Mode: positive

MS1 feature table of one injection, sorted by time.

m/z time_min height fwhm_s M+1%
432.246 9.08 8.5e1 10 -
154.995 9.09 6.9e1 30 -
159.972 9.13 4.2e1 33 -
432.240 9.14 6.6e1 16 -
475.258 9.15 4.2e1 14 -
790.373 9.17 3.8e1 6 -
486.105 9.21 6.2e1 10 -
184.990 9.21 3.8e1 11 -
404.214 9.23 1.0e2 12 -
186.964 9.24 1.3e2 91 -
419.232 9.25 8.5e1 13 -
389.188 9.28 4.6e1 8 -
281.110 9.28 3.7e1 12 -
169.983 9.29 4.0e1 10 -
288.297 9.31 4.2e1 10 27
486.098 9.34 3.8e1 3 -
169.986 9.37 3.6e1 5 -
242.292 9.38 7.3e1 10 -
102.017 9.39 4.6e1 13 -
171.999 9.39 3.6e1 21 -
184.994 9.45 3.8e1 5 -
182.983 9.50 5.9e1 6 -
149.960 9.50 4.7e1 21 -
242.292 9.52 4.3e1 4 -
141.966 9.56 9.4e1 77 -
184.990 9.57 4.0e1 5 20
242.289 9.60 4.5e1 11 -
182.980 9.61 6.3e1 3 -
242.292 9.68 5.1e1 12 -
169.985 9.69 3.9e1 12 -
156.984 9.70 4.5e1 5 -
184.994 9.72 5.4e1 5 -
139.992 9.76 5.1e1 21 -
184.989 9.82 4.5e1 11 -
182.983 9.84 6.3e1 9 -
184.993 9.86 4.2e1 4 -
149.957 9.89 3.9e1 7 -
184.987 9.94 3.9e1 4 -
184.990 10.00 5.4e1 13 -
111.984 10.02 4.1e1 3 -
346.299 10.07 3.9e1 13 -
139.995 10.16 4.1e1 9 -
154.995 10.17 6.3e1 26 -
111.988 10.31 4.5e1 21 -
354.288 10.39 4.6e1 12 -
354.294 10.41 4.9e1 5 -
149.961 10.42 3.9e1 29 -
143.965 10.43 3.7e1 15 -
141.966 10.45 9.2e1 66 -
154.994 10.48 6.5e1 10 -
182.980 10.51 7.0e1 10 -
115.969 10.52 3.6e1 14 -
184.988 10.53 4.6e1 4 -
111.524 10.57 4.0e1 49 -
111.988 10.60 4.3e1 5 -
354.290 10.61 3.7e1 4 -
143.965 10.65 4.3e1 7 -
182.983 10.66 7.1e1 4 -
186.964 10.70 1.1e2 13 -
184.990 10.77 5.0e1 10 -
154.994 10.78 7.2e1 19 -
354.291 10.79 4.0e1 11 -
139.994 10.81 5.8e1 32 -
182.981 10.82 6.8e1 5 -
139.995 10.87 4.0e1 4 -
184.991 10.89 5.5e1 8 -
184.988 10.90 5.9e1 5 -
186.965 10.94 1.2e2 7 -
182.978 10.96 6.4e1 3 -
186.968 11.02 9.7e1 5 -
139.992 11.02 5.9e1 13 -
128.957 11.08 7.0e1 16 -
186.964 11.09 9.7e1 4 -
139.994 11.11 5.6e1 5 -
186.966 11.13 1.0e2 9 -
184.992 11.17 5.9e1 6 14
101.073 11.19 3.8e1 15 -
128.957 11.20 5.9e1 36 -
241.889 11.22 3.6e1 5 -
182.979 11.23 6.4e1 6 -
141.967 11.28 7.0e1 9 -
139.994 11.31 6.3e1 15 -
182.990 11.31 5.3e1 7 -
149.960 11.31 3.8e1 21 -
110.022 11.33 7.7e1 471 -
115.969 11.34 3.6e1 24 -
154.995 11.38 5.6e1 32 -
111.988 11.51 3.7e1 5 -
186.966 11.53 9.7e1 13 -
101.074 11.62 4.4e1 36 -
115.972 11.64 4.2e1 3 -
143.963 11.77 4.1e1 11 -
186.964 11.79 7.9e1 10 -
410.348 11.81 3.9e1 6 -
542.429 11.82 3.7e1 4 -
184.992 11.86 7.5e1 51 -
366.332 11.86 4.8e1 5 -
485.388 11.86 4.4e1 5 -
498.398 11.86 5.9e1 6 -
440.360 11.87 9.5e1 7 -
128.955 11.87 4.6e1 10 -
484.387 11.88 1.1e2 10 -
182.976 11.91 6.9e1 6 -
616.467 11.91 5.7e1 10 -
573.441 11.91 3.7e1 12 -
396.334 11.94 6.4e1 6 -
529.413 11.95 3.9e1 5 -
366.326 11.97 5.9e1 12 -
115.970 11.97 3.8e1 30 -
186.969 11.98 9.2e1 6 -
154.990 11.98 5.3e1 13 -
485.396 11.98 4.3e1 7 -
158.008 11.99 9.4e1 53 -
423.341 11.99 4.3e1 14 -
130.971 12.00 4.4e1 4 -
379.307 12.01 5.6e1 11 -
586.457 12.02 3.8e1 14 -
291.258 12.02 3.8e1 21 -
182.978 12.05 7.2e1 9 -
542.430 12.06 5.1e1 24 -
454.373 12.08 7.8e1 4 -
141.965 12.10 9.0e1 53 -
529.415 12.10 4.5e1 4 -
154.996 12.10 4.1e1 4 -
379.314 12.11 6.1e1 6 -
366.327 12.12 6.0e1 4 -
423.335 12.12 4.3e1 16 -
130.971 12.13 4.5e1 16 -
572.438 12.14 9.6e1 22 -
182.974 12.16 7.6e1 4 -
528.414 12.17 1.4e2 33 -
616.461 12.17 6.1e1 9 -
485.394 12.17 5.5e1 8 -
572.444 12.19 9.4e1 11 -
396.339 12.19 7.5e1 15 -
335.285 12.20 7.7e1 32 -
529.420 12.20 5.9e1 9 -
149.959 12.20 4.6e1 45 -
542.425 12.21 4.9e1 12 -
401.290 12.21 4.3e1 25 -
484.387 12.22 1.6e2 25 35
396.334 12.22 7.9e1 5 -
498.402 12.22 7.3e1 27 -
454.378 12.23 9.1e1 8 -
467.361 12.23 4.1e1 5 -
440.362 12.25 1.4e2 26 -
379.313 12.25 7.0e1 8 -
223.998 12.25 3.6e1 6 -
379.307 12.26 6.1e1 8 -
143.965 12.27 4.2e1 17 -
528.413 12.28 8.4e1 16 -
410.353 12.29 9.6e1 29 -
182.978 12.30 9.8e1 4 -
542.435 12.32 4.3e1 2 -
186.968 12.34 8.2e1 4 -
528.409 12.34 7.0e1 6 -
149.960 12.35 5.0e1 7 -
186.973 12.43 9.1e1 16 -
182.973 12.43 7.2e1 5 -
454.387 12.43 6.1e1 6 -
556.448 12.43 4.4e1 15 -
279.162 12.43 3.6e1 2 -
149.959 12.44 3.8e1 3 -
182.977 12.46 8.3e1 7 -
440.368 12.46 6.2e1 5 -
149.961 12.49 4.8e1 3 -
600.466 12.49 4.1e1 8 -
140.998 12.49 3.7e1 4 -
141.965 12.50 9.1e1 19 -
279.168 12.51 3.7e1 3 32
528.421 12.55 5.6e1 6 -
143.965 12.55 4.5e1 6 -
454.374 12.55 4.2e1 5 -
512.415 12.55 4.2e1 22 -
165.992 12.55 3.7e1 15 -
335.285 12.56 4.6e1 24 -
556.442 12.57 5.5e1 11 -
130.972 12.58 4.0e1 13 -
600.478 12.59 4.6e1 7 -
528.414 12.62 6.3e1 14 -
498.399 12.66 4.3e1 8 -
556.447 12.68 5.4e1 23 -
424.364 12.68 4.1e1 4 -
468.399 12.68 5.9e1 5 -
141.966 12.69 8.1e1 19 -
396.347 12.71 5.4e1 17 -
165.990 12.72 3.7e1 4 -
101.074 12.73 5.6e1 53 -
205.093 12.74 4.4e1 21 -
279.164 12.74 4.1e1 7 -
484.386 12.75 6.6e1 14 -
512.415 12.75 6.1e1 13 -
149.028 12.76 1.2e2 25 -
205.095 12.76 3.7e1 6 -
139.993 12.77 8.6e1 76 -
366.317 12.77 5.3e1 5 -
528.423 12.78 5.7e1 6 -
572.448 12.78 3.8e1 7 -
440.362 12.79 6.4e1 18 -
149.960 12.79 5.0e1 22 -
394.354 12.80 4.5e1 10 -
186.974 12.81 8.1e1 17 -
137.969 12.82 3.9e1 14 -
542.428 12.84 3.9e1 5 -
410.359 12.86 6.1e1 5 -
454.380 12.86 4.1e1 4 -
335.289 12.86 3.6e1 7 -
184.991 12.87 1.0e2 53 -
158.009 12.87 6.8e1 35 -
182.974 12.88 9.9e1 13 -
141.000 12.88 4.1e1 23 -
424.367 12.89 4.7e1 8 -
410.362 12.90 5.1e1 6 -
158.969 12.91 9.4e1 36 -
143.964 12.91 4.5e1 5 -
149.956 12.92 5.2e1 11 -
440.371 12.93 6.1e1 6 -
396.354 12.94 6.6e1 8 -
184.991 12.95 1.0e2 9 -
600.462 12.95 4.0e1 14 -
614.483 12.95 3.6e1 6 -
113.969 12.97 6.1e1 46 -
141.991 12.97 4.0e1 4 -
528.416 12.98 5.3e1 8 -
141.964 12.99 6.4e1 5 -
186.976 13.00 7.9e1 4 -
396.347 13.00 5.9e1 7 -
512.409 13.00 5.6e1 10 -
454.376 13.00 5.0e1 10 -
394.344 13.01 5.5e1 5 -
422.380 13.02 3.9e1 6 -
440.365 13.04 4.6e1 6 -
380.332 13.04 4.3e1 9 -
484.392 13.05 5.6e1 8 -
440.360 13.07 5.1e1 4 -
600.466 13.09 3.7e1 5 -
140.959 13.10 3.7e1 6 -
512.418 13.11 5.8e1 3 -
424.374 13.12 6.0e1 4 -
141.963 13.12 6.5e1 11 -
141.990 13.13 4.6e1 8 -
572.452 13.13 4.3e1 5 -
614.476 13.14 3.8e1 6 -
184.992 13.16 1.2e2 17 -
408.367 13.16 4.9e1 22 -
556.446 13.17 4.2e1 4 -
186.977 13.17 8.6e1 9 -
223.992 13.18 8.0e1 4 24
570.471 13.19 5.1e1 14 -
241.892 13.19 3.8e1 11 -
512.419 13.20 4.7e1 5 -
112.522 13.20 4.4e1 46 -
424.376 13.21 5.9e1 7 -
396.352 13.22 6.3e1 10 -
570.462 13.23 5.3e1 14 -
512.410 13.23 5.0e1 12 -
422.377 13.24 5.2e1 8 -
436.387 13.24 4.1e1 6 -
366.326 13.24 3.8e1 8 -
115.970 13.26 4.5e1 63 -
394.350 13.27 4.8e1 6 -
141.002 13.28 5.1e1 6 -
526.428 13.28 4.7e1 4 41
478.440 13.31 4.0e1 13 -
143.967 13.32 6.7e1 47 -
466.441 13.33 3.9e1 18 -
366.319 13.33 3.9e1 4 -
492.455 13.33 3.8e1 11 -
484.389 13.34 7.9e1 20 34
186.983 13.34 7.6e1 4 21
556.456 13.34 4.3e1 8 -
154.975 13.34 6.9e1 4 -
438.388 13.35 5.1e1 4 -
528.418 13.36 5.4e1 25 -
434.381 13.37 5.9e1 13 -
412.386 13.37 4.4e1 2 -
149.959 13.38 5.8e1 60 -
398.377 13.38 4.8e1 6 -
408.370 13.38 4.7e1 5 -
512.413 13.39 5.0e1 4 -
420.362 13.41 4.2e1 4 -
480.459 13.41 3.8e1 9 -
424.378 13.42 8.3e1 5 -
422.385 13.42 7.2e1 3 -
438.396 13.42 5.8e1 8 -
570.460 13.42 5.3e1 7 38
149.029 13.42 3.8e1 24 -
450.410 13.42 3.6e1 6 -
440.366 13.43 8.2e1 11 -
165.990 13.43 5.0e1 21 -
380.333 13.43 4.3e1 8 -
546.498 13.43 4.0e1 7 -
702.530 13.44 4.1e1 4 -
143.964 13.45 5.4e1 5 -
421.361 13.45 4.7e1 5 -
394.351 13.45 4.1e1 3 -
562.534 13.45 3.8e1 11 -
566.558 13.45 3.7e1 10 -
366.325 13.45 3.6e1 3 -
223.995 13.46 9.7e1 51 -
380.327 13.46 3.9e1 8 -
141.965 13.47 6.7e1 13 -
482.405 13.47 5.3e1 3 -
702.547 13.47 3.9e1 7 65
154.981 13.48 7.7e1 4 -
423.376 13.48 4.0e1 5 -
408.365 13.49 6.2e1 17 -
446.377 13.49 3.8e1 9 -
403.240 13.49 3.6e1 7 -
639.275 13.50 3.7e1 7 -
424.383 13.51 9.5e1 3 -
141.989 13.51 5.7e1 19 -
420.370 13.51 4.5e1 5 -
335.280 13.51 4.0e1 9 -
409.364 13.51 3.9e1 9 -
484.387 13.52 7.1e1 5 -
522.500 13.52 5.0e1 8 -
366.331 13.52 4.0e1 7 -
600.506 13.52 3.7e1 5 -
137.971 13.52 3.7e1 7 -
480.451 13.52 3.6e1 3 -
542.442 13.53 4.2e1 10 -
196.001 13.53 4.1e1 29 -
462.406 13.54 4.0e1 3 -
411.378 13.54 3.9e1 10 -
154.977 13.55 7.6e1 9 -
562.539 13.55 4.2e1 4 -
536.516 13.56 4.8e1 16 -
153.963 13.56 4.4e1 9 -
476.432 13.56 3.9e1 6 -
639.283 13.56 3.7e1 4 -
526.440 13.56 5.3e1 3 -
394.346 13.56 5.1e1 7 -
466.430 13.56 3.9e1 9 -
186.988 13.57 6.6e1 6 -
452.411 13.57 4.5e1 6 -
592.580 13.57 3.9e1 10 -
432.361 13.57 3.9e1 8 -
141.991 13.58 4.9e1 5 -
313.910 13.58 3.6e1 3 -
464.429 13.59 4.7e1 9 -
396.354 13.60 7.6e1 7 -
154.974 13.60 6.4e1 13 -
440.360 13.60 6.3e1 4 -
702.527 13.60 5.0e1 3 -
548.515 13.60 4.1e1 6 -
552.552 13.60 3.9e1 4 -
658.520 13.61 7.4e1 8 -
834.609 13.61 4.2e1 14 -
476.424 13.61 3.7e1 7 -
448.398 13.61 5.9e1 25 -
572.449 13.62 5.2e1 6 -
394.351 13.62 4.7e1 3 -
141.963 13.63 6.1e1 7 -
398.387 13.63 5.7e1 6 -
420.363 13.63 5.0e1 13 -
512.414 13.63 4.9e1 9 -
552.539 13.63 3.7e1 3 -
477.418 13.63 3.6e1 3 -
423.367 13.64 6.0e1 10 -
510.502 13.64 4.4e1 12 -
156.996 13.65 3.9e1 11 -
513.453 13.65 3.8e1 6 -
528.426 13.67 6.7e1 17 -
460.395 13.67 4.1e1 9 -
506.469 13.67 4.8e1 8 -
141.988 13.68 4.9e1 5 -
446.380 13.68 4.7e1 10 -
580.574 13.68 4.5e1 10 36
158.008 13.68 4.4e1 20 -
492.460 13.68 3.9e1 8 -
410.373 13.70 1.0e2 25 43
564.554 13.70 4.8e1 6 -
536.521 13.70 4.6e1 9 -
542.435 13.70 4.1e1 8 -
425.390 13.71 4.5e1 13 -
480.465 13.71 3.9e1 6 -
115.971 13.71 3.8e1 5 -
141.966 13.72 6.1e1 5 -
790.589 13.72 5.4e1 11 54
494.460 13.72 4.7e1 4 -
446.382 13.72 4.7e1 3 -
474.407 13.72 3.7e1 7 -
464.427 13.73 6.8e1 7 -
451.408 13.73 5.1e1 4 -
508.490 13.73 4.9e1 6 -
496.489 13.73 4.7e1 8 -
542.449 13.73 4.3e1 6 -
518.478 13.73 4.1e1 11 -
513.443 13.74 5.1e1 6 -
478.434 13.74 4.3e1 5 -
458.381 13.74 3.9e1 7 -
313.914 13.74 3.6e1 3 -
424.393 13.75 1.3e2 13 -
448.392 13.75 7.2e1 18 -
335.283 13.75 4.5e1 6 -
113.970 13.76 4.5e1 9 -
463.412 13.77 5.5e1 13 -
394.355 13.77 5.5e1 8 -
474.418 13.77 4.7e1 3 -
